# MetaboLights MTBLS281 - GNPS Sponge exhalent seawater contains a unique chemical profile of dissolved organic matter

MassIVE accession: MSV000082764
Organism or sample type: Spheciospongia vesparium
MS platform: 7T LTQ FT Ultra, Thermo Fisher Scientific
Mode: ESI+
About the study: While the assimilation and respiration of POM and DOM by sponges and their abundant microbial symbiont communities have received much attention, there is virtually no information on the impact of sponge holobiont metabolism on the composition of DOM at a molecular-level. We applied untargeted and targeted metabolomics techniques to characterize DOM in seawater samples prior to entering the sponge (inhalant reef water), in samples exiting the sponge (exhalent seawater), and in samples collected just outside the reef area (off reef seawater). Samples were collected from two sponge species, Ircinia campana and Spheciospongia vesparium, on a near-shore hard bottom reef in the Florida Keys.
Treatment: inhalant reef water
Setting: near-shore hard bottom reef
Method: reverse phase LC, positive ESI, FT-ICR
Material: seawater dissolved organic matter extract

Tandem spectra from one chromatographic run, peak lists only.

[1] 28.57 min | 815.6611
strong (>30%): 758.280 774.228
medium (5-30%): 402.351 562.720 670.321 700.282 730.307 748.091 757.273 771.143 776.619 783.929 798.253 798.979

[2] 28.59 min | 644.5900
strong (>30%): 599.509 626.256 627.152
medium (5-30%): 265.052 290.956 338.295 413.361 457.289 472.280 527.274 576.191 600.456 601.068 609.317

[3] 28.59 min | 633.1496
strong (>30%): 589.445 614.396 615.235 616.180
medium (5-30%): 267.320 534.439 549.290 565.430 570.231 587.351 588.346 601.375 602.361 605.342

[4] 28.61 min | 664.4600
strong (>30%): 552.208 607.301 608.304
medium (5-30%): 551.188
weak (<5%): 495.283 496.155

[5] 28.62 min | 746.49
strong (>30%): 663.264
medium (5-30%): 728.351 729.435
weak (<5%): 462.425 495.457 515.317 540.268 559.817 607.116 631.139 650.399 686.491 702.447 718.262

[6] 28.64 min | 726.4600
strong (>30%): 431.020
medium (5-30%): 431.874 432.375 445.293 448.800 449.319 450.055 473.039 644.674 683.166 684.187 703.079 707.382 708.276

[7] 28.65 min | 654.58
strong (>30%): 383.342 401.356 636.271 637.116
medium (5-30%): 327.223 341.314 369.211 474.490 508.424 586.821 607.965 610.506 611.466 618.062

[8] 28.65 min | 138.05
strong (>30%): 95.917 96.874 109.979
medium (5-30%): 94.977 107.869 110.976 119.984 121.072 129.133
weak (<5%): 57.954 93.118 131.948

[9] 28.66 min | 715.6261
strong (>30%): 697.284 698.374
medium (5-30%): 385.278 398.279 480.560 553.055 561.060 595.250 613.240 630.266 657.405 671.755 686.763 687.518

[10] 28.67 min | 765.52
strong (>30%): 737.251 747.339
medium (5-30%): 272.007 337.977 377.288 404.011 405.334 431.078 443.216 471.275 489.670 664.453 665.226 721.002

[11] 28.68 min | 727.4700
strong (>30%): 431.042 432.043 433.247 709.021 709.591
medium (5-30%): 309.248 335.116 399.112 450.174 471.997 474.294 644.940 684.415 691.166

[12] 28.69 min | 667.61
strong (>30%): 623.204 649.285 650.396
medium (5-30%): 549.147 599.056 606.236 611.299 620.094 620.878 626.246 632.273 638.992 640.462 651.271

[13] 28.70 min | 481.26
strong (>30%): 437.232 462.214 463.232 464.072
medium (5-30%): 407.095 420.189 421.239 422.254 435.295 436.117 438.204 444.891 451.349 453.265

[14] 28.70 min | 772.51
strong (>30%): 404.080 475.198 663.274 754.319
medium (5-30%): 284.845 385.005 414.167 424.727 604.101 607.450 690.804 698.265 703.816 710.997

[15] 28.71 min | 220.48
strong (>30%): 178.075 179.006 202.095 203.102 204.084
medium (5-30%): 149.982 161.069 164.198 175.182 176.128 176.984 192.035 193.219 205.063

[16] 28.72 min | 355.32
strong (>30%): 313.163 314.204
medium (5-30%): 295.178 296.182 331.121 332.079
weak (<5%): 128.957 337.198

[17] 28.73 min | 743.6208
strong (>30%): 725.407
medium (5-30%): 281.043 379.228 399.356 423.314 490.473 616.196 661.199 663.272 697.531 699.596 700.288 711.878 726.311

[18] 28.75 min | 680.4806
strong (>30%): 637.451 652.419 653.305 661.818 662.455 663.228
medium (5-30%): 405.097 430.296 514.438 589.598 593.409 595.234 604.584 634.108

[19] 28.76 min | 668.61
strong (>30%): 607.367 609.154 623.430 624.270 625.273 650.408 651.388
medium (5-30%): 414.857 510.960 581.068 601.153 622.082 632.363 640.335

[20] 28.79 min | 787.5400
strong (>30%): 664.256
medium (5-30%): 428.096 663.196 684.624 727.536 733.447 743.497 769.410
weak (<5%): 402.130 426.950 436.973 439.108 533.984 734.263

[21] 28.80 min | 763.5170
strong (>30%): 411.140 613.125 663.341 719.339 745.514
medium (5-30%): 407.124 503.482 530.725 575.479 587.899 664.373 695.636 716.925 727.402

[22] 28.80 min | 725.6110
strong (>30%): 431.048
medium (5-30%): 361.446 395.256 445.312 449.027 472.333 523.209 555.489 601.149 635.242 681.448 683.234 707.414 708.399

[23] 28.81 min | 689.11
strong (>30%): 644.450 645.110 660.276 670.315 671.245
medium (5-30%): 392.334 393.100 524.417 560.456 613.515 628.441 629.300 643.390 672.065

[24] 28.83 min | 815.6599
strong (>30%): 725.422 757.558 773.300
medium (5-30%): 384.779 391.345 419.342 425.033 490.920 663.415 669.476 671.581 775.392 797.388 799.413

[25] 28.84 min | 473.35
strong (>30%): 413.297 431.209
medium (5-30%): 414.167 427.120 428.222 429.257 430.381 437.226 441.202 445.160 446.297 455.174 456.113
weak (<5%): 411.351

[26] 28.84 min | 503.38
strong (>30%): 485.120 486.110 487.229
medium (5-30%): 333.316 343.190 402.178 431.136 444.020 445.122 457.320 459.162 467.117 475.320 476.262

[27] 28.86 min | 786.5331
strong (>30%): 663.296
medium (5-30%): 607.293 750.249 768.405
weak (<5%): 276.138 345.391 378.165 498.239 502.457 600.808 662.641 755.079

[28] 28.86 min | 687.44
strong (>30%): 669.318
medium (5-30%): 287.201 295.160 355.297 363.337 409.237 513.308 641.617 642.473 643.421 658.943 659.535 660.437 668.636

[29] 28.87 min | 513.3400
strong (>30%): 469.334 495.095 496.239
medium (5-30%): 385.162 454.357 456.284 467.233 468.239 470.233 471.484 481.279 483.230 485.149 494.384

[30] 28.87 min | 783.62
strong (>30%): 452.254 741.204 765.405
medium (5-30%): 417.237 469.245 500.000 570.312 583.093 594.180 611.297 652.373 655.414 678.113 739.567

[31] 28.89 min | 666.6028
strong (>30%): 256.112 554.191 602.564 609.357 610.452 624.188 648.215 649.440
medium (5-30%): 475.231 540.383 579.185 623.363 630.217 631.261

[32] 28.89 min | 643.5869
strong (>30%): 378.041 597.778 599.505 600.329 625.225 625.837 626.397
medium (5-30%): 191.992 528.185 549.563 575.288 583.208 585.306 613.208

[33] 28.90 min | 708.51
strong (>30%): 663.286
medium (5-30%): 607.220
weak (<5%): 664.293 690.365 691.245

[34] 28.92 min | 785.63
strong (>30%): 455.179 489.394 683.142 743.168 767.177
medium (5-30%): 653.122 675.209 701.368 717.451 723.617 741.205 743.751 750.041 767.782

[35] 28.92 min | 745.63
strong (>30%): 292.169 530.904 685.360 699.130 727.484
medium (5-30%): 354.147 429.256 452.163 509.242 609.577 632.603 660.630 677.616 701.280

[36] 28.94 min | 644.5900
strong (>30%): 498.387 583.515 585.578 600.305 601.469 616.373 626.274 627.403
medium (5-30%): 269.082 387.274 517.222 580.429 598.853 608.719

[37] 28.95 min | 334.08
strong (>30%): 315.182 316.067
medium (5-30%): 272.178 274.235 275.126 276.177 288.176 289.139 290.111 291.281 292.082 298.259 306.046 317.065

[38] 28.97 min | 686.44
strong (>30%): 668.115
medium (5-30%): 361.245 550.219 599.651 606.259 609.637 621.776 625.202 626.309 639.516 640.279 643.510 667.371 669.149

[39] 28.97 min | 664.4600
strong (>30%): 552.229 607.275 608.218
medium (5-30%): 551.157 646.326
weak (<5%): 495.133 496.056

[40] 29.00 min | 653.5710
strong (>30%): 383.239 384.282 401.274 626.196 636.160 636.696 637.356
medium (5-30%): 355.144 356.255 369.225 553.375 567.232 611.632 617.899

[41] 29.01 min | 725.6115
strong (>30%): 431.165 432.022
medium (5-30%): 247.254 394.240 448.168 449.037 472.796 474.376 590.096 665.233 668.540 684.520 685.133 708.281

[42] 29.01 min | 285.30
strong (>30%): 102.102 116.006 226.172 240.105 241.004 243.112 257.187 267.093 268.086
medium (5-30%): 172.046 227.132 228.224 242.236 244.116

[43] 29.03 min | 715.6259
strong (>30%): 653.222 671.221 697.233 698.153
medium (5-30%): 499.233 512.578 527.380 545.444 573.562 627.050 655.281 669.536 672.283 685.126

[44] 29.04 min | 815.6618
strong (>30%): 758.381 774.245
medium (5-30%): 267.029 414.037 424.058 442.153 490.250 514.592 544.697 654.651 726.435 754.244 776.092 798.251

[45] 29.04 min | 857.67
strong (>30%): 725.400 757.393 815.333
medium (5-30%): 327.030 435.324 484.933 487.245 504.071 536.946 657.484 691.817 787.304 800.820 811.076

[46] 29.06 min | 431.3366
strong (>30%): 413.234
medium (5-30%): 387.201 388.159 389.218 403.141 414.091
weak (<5%): 362.832 372.142 373.115 385.228 386.231 390.031 395.171 404.216

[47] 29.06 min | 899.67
strong (>30%): 307.060 386.977 575.463 592.903 679.094 740.697 762.833 781.245 783.628 839.282 863.496 880.182 881.274 881.920

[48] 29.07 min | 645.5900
strong (>30%): 599.164 602.488 627.311 628.387
medium (5-30%): 319.362 333.175 415.275 483.477 485.300 557.599 582.087 587.169 600.306 601.236

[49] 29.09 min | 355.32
strong (>30%): 313.179 314.180
medium (5-30%): 295.178 331.120 332.100
weak (<5%): 128.939 296.179

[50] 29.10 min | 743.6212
strong (>30%): 489.438 699.502 700.316 725.300 726.272
medium (5-30%): 343.120 363.131 505.074 525.127 570.397 593.578 648.146 698.915 727.772

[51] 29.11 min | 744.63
strong (>30%): 726.283 727.175
medium (5-30%): 314.298 377.906 379.125 399.256 425.210 429.463 513.079 580.135 621.581 653.892 698.772 702.887

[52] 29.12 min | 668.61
strong (>30%): 269.169 549.272 564.502 623.389 625.452 638.245 650.417 651.572
medium (5-30%): 310.016 411.394 495.392 610.519 624.219 659.896

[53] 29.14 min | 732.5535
strong (>30%): 398.398 647.310 696.355 714.405
medium (5-30%): 257.906 302.162 357.098 449.132 480.977 494.174 496.433 664.360 688.448 704.264

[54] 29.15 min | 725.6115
strong (>30%): 431.182 707.278
medium (5-30%): 385.342 445.418 446.991 449.096 473.410 477.418 579.459 625.523 679.223 683.453
weak (<5%): 661.698 681.006

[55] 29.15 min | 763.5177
strong (>30%): 329.215 335.201 365.989 376.068 398.062 488.570 492.315 505.563 509.505 694.602 717.316 719.331 719.945 746.324

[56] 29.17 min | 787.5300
strong (>30%): 664.115 769.549
medium (5-30%): 438.447 464.423 552.519 581.318 614.491 663.471 665.407 684.907 710.164 715.343 743.413 745.578

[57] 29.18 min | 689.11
strong (>30%): 669.987 671.395
medium (5-30%): 279.334 333.241 401.312 462.363 479.349 523.365 546.064 560.276 645.241 647.804 652.801 670.612

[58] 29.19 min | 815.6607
strong (>30%): 757.340 773.545
medium (5-30%): 388.382 413.280 461.236 655.271 660.807 683.329 771.331 773.024 779.444 797.396 798.034 800.445

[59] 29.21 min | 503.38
strong (>30%): 485.168 486.152 487.129
medium (5-30%): 192.913 206.949 234.166 443.295 445.231 459.271 460.131 461.418 475.204 476.256 494.407

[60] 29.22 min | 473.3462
strong (>30%): 413.323 417.145 431.220
medium (5-30%): 361.225 429.292 430.352 455.132 456.074
weak (<5%): 411.327 414.190 427.136 432.080 445.227 454.363

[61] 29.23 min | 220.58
strong (>30%): 176.965 178.017 178.921 191.921 202.062 203.077 204.032
medium (5-30%): 150.004 161.979 162.992 164.103 176.107 191.007 205.083

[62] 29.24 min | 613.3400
strong (>30%): 570.383 595.403
medium (5-30%): 358.985 393.071 462.238 488.080 529.368 569.396 572.380 577.103 584.404 585.218 594.100 596.251

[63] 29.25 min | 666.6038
strong (>30%): 602.787 620.284 623.088 625.303 643.203 647.575 648.221 649.133 649.818 657.519
medium (5-30%): 459.349 521.251 610.268 622.414

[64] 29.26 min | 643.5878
strong (>30%): 505.245 583.219 598.977 600.351 625.372 626.210
medium (5-30%): 330.251 357.398 427.020 441.039 503.372 561.345 579.998 599.493

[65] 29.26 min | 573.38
strong (>30%): 489.243 529.265 531.222 555.215 556.296
medium (5-30%): 341.155 447.209 460.261 461.081 501.040 513.112 528.230 530.304 545.258

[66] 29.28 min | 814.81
strong (>30%): 360.325 480.256 508.478 547.333 557.277 622.169 663.522 697.100 754.335 778.188 778.722 795.834 796.446 797.218

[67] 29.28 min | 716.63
strong (>30%): 342.362 495.104 670.262 698.141 699.405
medium (5-30%): 289.319 502.207 560.354 561.899 643.209 658.443 671.119 671.994 673.300

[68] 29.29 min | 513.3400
strong (>30%): 469.361 470.405 495.307 496.379
medium (5-30%): 410.145 433.399 445.350 451.145 453.384 454.212 467.333 471.179 485.194 494.485

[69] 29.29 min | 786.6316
strong (>30%): 663.276
medium (5-30%): 483.108 490.029 607.395 612.390 684.142 716.469 726.447 727.357 728.158 743.343 744.459 759.090 768.603

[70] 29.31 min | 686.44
strong (>30%): 598.406 640.345 642.470 657.203 667.384 668.108 669.316
medium (5-30%): 367.113 395.342 427.189 495.150 498.145 604.489 668.772

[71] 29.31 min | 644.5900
strong (>30%): 600.405 626.294 627.309
medium (5-30%): 351.178 354.372 402.133 411.322 441.374 450.167 464.219 559.384 598.391 601.176 616.294

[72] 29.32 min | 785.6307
strong (>30%): 683.328 725.532 727.614 743.494 767.533
medium (5-30%): 269.278 389.223 409.198 529.482 605.702 645.303 697.917 701.327 724.232

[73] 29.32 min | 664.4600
strong (>30%): 608.236
medium (5-30%): 551.252 552.148 607.256 646.301 647.369
weak (<5%): 228.143 343.254 463.447 464.358 536.052 620.122 620.692 655.698

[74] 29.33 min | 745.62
strong (>30%): 387.107 400.233 491.389 632.992 701.516 702.297 727.359
medium (5-30%): 376.908 431.089 499.450 523.421 525.204 551.401 586.354

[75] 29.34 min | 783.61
strong (>30%): 351.366 366.329 429.100 607.526 681.454 729.472 748.302 755.207 765.365 766.297
medium (5-30%): 345.158 433.219 711.168 742.309

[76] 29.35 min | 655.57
strong (>30%): 655.571
medium (5-30%): 355.147 383.319 384.298 385.235 387.219 509.401 551.410 579.252 597.597 609.418 611.196 637.196 637.895

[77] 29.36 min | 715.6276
strong (>30%): 655.265 697.346
medium (5-30%): 299.163 435.119 555.532 581.224 626.532 627.296 657.428 667.394 671.450 687.102 688.126 697.990

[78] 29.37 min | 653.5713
strong (>30%): 383.301 400.928 608.111 636.371 637.168
medium (5-30%): 322.188 333.209 355.385 522.606 534.378 535.273 571.784 626.422 635.868

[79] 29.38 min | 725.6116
strong (>30%): 431.127 432.081
medium (5-30%): 432.808 450.169 473.422 474.398 599.423 666.605 680.563 682.227 683.200 684.188 708.401 709.078

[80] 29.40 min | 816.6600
strong (>30%): 758.532 772.381
medium (5-30%): 355.157 424.989 431.210 437.096 580.166 581.482 642.551 676.172 726.460 774.110 776.164 798.268

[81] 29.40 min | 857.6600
strong (>30%): 725.683 815.527
medium (5-30%): 479.495 493.160 511.106 528.870 531.432 623.211 666.472 697.649 710.248 821.634 829.344 839.069

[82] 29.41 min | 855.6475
strong (>30%): 298.316 359.062 432.160 512.237 566.638 567.313 599.460 658.239 689.388 819.406 837.314
medium (5-30%): 514.402 763.856 837.821

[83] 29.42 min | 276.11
strong (>30%): 258.061
medium (5-30%): 190.165 204.072 216.146 217.152 230.161 230.984 232.061 232.991 234.094 240.119 248.097 257.146 259.056

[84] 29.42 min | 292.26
strong (>30%): 219.154 274.102
medium (5-30%): 246.285 248.056 250.051 264.146 275.139
weak (<5%): 218.192 233.152 234.159 247.051 249.153 265.265 277.030

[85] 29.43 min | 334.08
strong (>30%): 316.127
medium (5-30%): 262.258 272.141 274.174 275.141 287.175 288.076 289.167 290.126 291.121 302.073 306.211 315.284 317.071

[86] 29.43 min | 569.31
strong (>30%): 244.147 501.218 524.391 533.303 541.379 550.528 551.253 552.317
medium (5-30%): 437.503 478.900 495.203 507.175 509.283 525.503

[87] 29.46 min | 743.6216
strong (>30%): 698.057 699.370 725.363
medium (5-30%): 327.025 390.251 433.165 573.382 595.545 609.461 613.065 685.231 725.974 726.793 727.721

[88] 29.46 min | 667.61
strong (>30%): 623.457 649.210 649.934
medium (5-30%): 287.309 331.186 437.091 478.393 609.229 626.123 631.506 632.063 636.130 639.253 650.640

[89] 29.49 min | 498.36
strong (>30%): 438.356 480.248 481.249
medium (5-30%): 344.055 430.334 439.237 452.279 453.251 454.317 455.173 463.320 469.902
weak (<5%): 400.295 466.288

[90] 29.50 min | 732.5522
strong (>30%): 226.196 336.155 496.370 559.483 604.497 635.323 651.231 651.821 686.180 688.693 697.436 713.958 714.602 715.411

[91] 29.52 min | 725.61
strong (>30%): 431.078
medium (5-30%): 405.453 445.316 449.124 461.425 463.389 472.438 473.459 629.241 683.014 707.536 708.448
weak (<5%): 539.359 593.479
